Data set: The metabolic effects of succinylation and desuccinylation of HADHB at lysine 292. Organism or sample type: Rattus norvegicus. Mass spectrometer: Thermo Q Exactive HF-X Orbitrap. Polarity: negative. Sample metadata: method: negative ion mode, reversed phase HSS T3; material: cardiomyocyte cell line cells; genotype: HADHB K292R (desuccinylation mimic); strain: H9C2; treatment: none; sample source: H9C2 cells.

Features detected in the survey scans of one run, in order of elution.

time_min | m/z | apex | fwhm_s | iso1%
3.83 | 204.0661 | 5.1e5 | 5 | -
3.84 | 576.9062 | 4.1e5 | 8 | -
3.85 | 93.0336 | 2.7e6 | 10 | -
3.85 | 573.2719 | 2.2e6 | 5 | 36
3.85 | 211.0966 | 1.1e6 | 11 | -
3.85 | 689.2735 | 7.1e5 | 4 | -
3.85 | 688.6039 | 5.8e5 | 5 | -
3.85 | 299.0052 | 5.0e5 | 80 | -
3.85 | 231.9781 | 4.4e5 | 29 | -
3.86 | 171.0269 | 1.6e6 | 106 | -
3.86 | 288.1271 | 1.3e6 | 4 | -
3.86 | 468.0934 | 8.7e5 | 8 | -
3.86 | 500.1155 | 5.9e5 | 12 | -
3.86 | 272.0885 | 5.6e5 | 8 | -
3.86 | 149.0958 | 4.3e5 | 6 | -
3.88 | 192.9575 | 8.7e5 | 53 | -
3.88 | 193.0858 | 8.6e5 | 8 | -
3.88 | 466.0782 | 6.5e5 | 5 | -
3.88 | 197.0811 | 5.7e5 | 16 | -
3.88 | 273.4743 | 5.4e5 | 7 | -
3.89 | 123.0441 | 1.1e6 | 8 | -
3.89 | 200.1281 | 7.3e5 | 6 | -
3.89 | 131.0897 | 4.9e5 | 80 | -
3.90 | 371.0603 | 1.4e6 | 7 | 24
3.90 | 261.1344 | 7.5e5 | 7 | -
3.91 | 131.0705 | 3.7e6 | 9 | 12
3.91 | 211.1332 | 5.2e5 | 46 | -
3.91 | 233.9775 | 4.5e5 | 38 | -
3.93 | 239.0904 | 9.7e5 | 18 | -
3.93 | 96.9769 | 6.2e5 | 7 | -
3.93 | 229.1079 | 5.3e5 | 30 | -
3.93 | 303.0836 | 4.2e5 | 17 | -
3.93 | 196.0473 | 4.1e5 | 55 | -
3.94 | 197.1179 | 9.1e5 | 133 | -
3.95 | 308.1147 | 2.6e6 | 7 | -
3.95 | 494.1642 | 1.4e6 | 6 | -
3.95 | 201.1129 | 1.1e6 | 14 | -
3.95 | 343.0873 | 1.0e6 | 5 | -
3.95 | 405.0879 | 9.9e5 | 6 | -
3.95 | 389.1156 | 6.9e5 | 8 | -
3.95 | 518.2158 | 6.8e5 | 11 | -
3.95 | 530.1253 | 6.1e5 | 5 | -
3.95 | 158.1258 | 5.9e5 | 13 | -
3.95 | 667.2424 | 4.3e5 | 4 | -
3.96 | 231.1236 | 9.0e5 | 7 | -
3.96 | 365.0701 | 7.3e5 | 5 | -
3.96 | 121.0383 | 5.5e5 | 15 | -
3.96 | 134.0236 | 5.1e5 | 5 | -
3.96 | 872.4294 | 4.4e5 | 4 | -
3.98 | 470.1583 | 1.6e6 | 7 | 27
3.98 | 432.1807 | 1.0e6 | 5 | -
3.98 | 217.1072 | 6.6e5 | 16 | -
3.98 | 667.3164 | 5.2e5 | 5 | -
3.98 | 345.0739 | 4.9e5 | 7 | -
3.99 | 179.0698 | 1.3e6 | 7 | -
3.99 | 237.0765 | 1.1e6 | 7 | -
3.99 | 411.0063 | 8.1e5 | 7 | -
3.99 | 175.0970 | 6.9e5 | 13 | -
3.99 | 215.1285 | 4.4e5 | 47 | -
3.99 | 120.0445 | 4.2e5 | 6 | -
4.00 | 225.0072 | 6.1e5 | 9 | -
4.00 | 88.2611 | 4.4e5 | 7 | -
4.00 | 253.1063 | 4.4e5 | 45 | -
4.01 | 375.0316 | 1.3e6 | 8 | -
4.01 | 129.0909 | 9.4e5 | 106 | -
4.01 | 473.0052 | 7.9e5 | 8 | -
4.01 | 254.9586 | 6.1e5 | 86 | -
4.01 | 225.1124 | 5.3e5 | 22 | -
4.03 | 217.0023 | 3.1e6 | 81 | -
4.03 | 313.0941 | 2.3e6 | 5 | 18
4.03 | 236.9705 | 8.6e5 | 11 | -
4.03 | 303.1381 | 5.6e5 | 4 | -
4.04 | 357.1545 | 3.0e6 | 7 | 24
4.04 | 333.1114 | 2.1e6 | 9 | -
4.04 | 335.1077 | 7.0e5 | 7 | -
4.04 | 137.0595 | 4.4e5 | 17 | -
4.05 | 195.1016 | 5.1e5 | 8 | -
4.05 | 223.0294 | 4.1e5 | 3 | -
4.07 | 880.8727 | 1.8e6 | 5 | 96
4.07 | 189.1125 | 1.7e6 | 8 | -
4.07 | 193.0496 | 7.6e5 | 10 | -
4.08 | 97.0649 | 1.0e6 | 17 | -
4.08 | 201.0246 | 5.5e5 | 64 | -
4.09 | 297.0003 | 1.7e6 | 5 | -
4.09 | 382.9760 | 1.4e6 | 5 | -
4.09 | 466.1304 | 1.1e6 | 4 | -
4.09 | 269.2488 | 9.6e5 | 108 | -
4.10 | 317.0016 | 5.8e6 | 5 | 18
4.10 | 292.9595 | 5.2e6 | 7 | -
4.10 | 300.9713 | 4.1e6 | 5 | -
4.10 | 558.9860 | 3.4e6 | 5 | 34
4.10 | 314.9664 | 2.9e6 | 6 | -
4.10 | 294.9559 | 2.3e6 | 6 | -
4.10 | 360.9917 | 1.6e6 | 4 | -
4.10 | 250.9956 | 1.2e6 | 6 | -
4.10 | 147.0441 | 1.1e6 | 3 | -
4.10 | 219.0226 | 1.0e6 | 5 | -
4.12 | 248.9796 | 3.7e6 | 5 | -
4.12 | 233.9909 | 3.4e6 | 6 | -
4.12 | 354.9587 | 2.9e6 | 6 | -
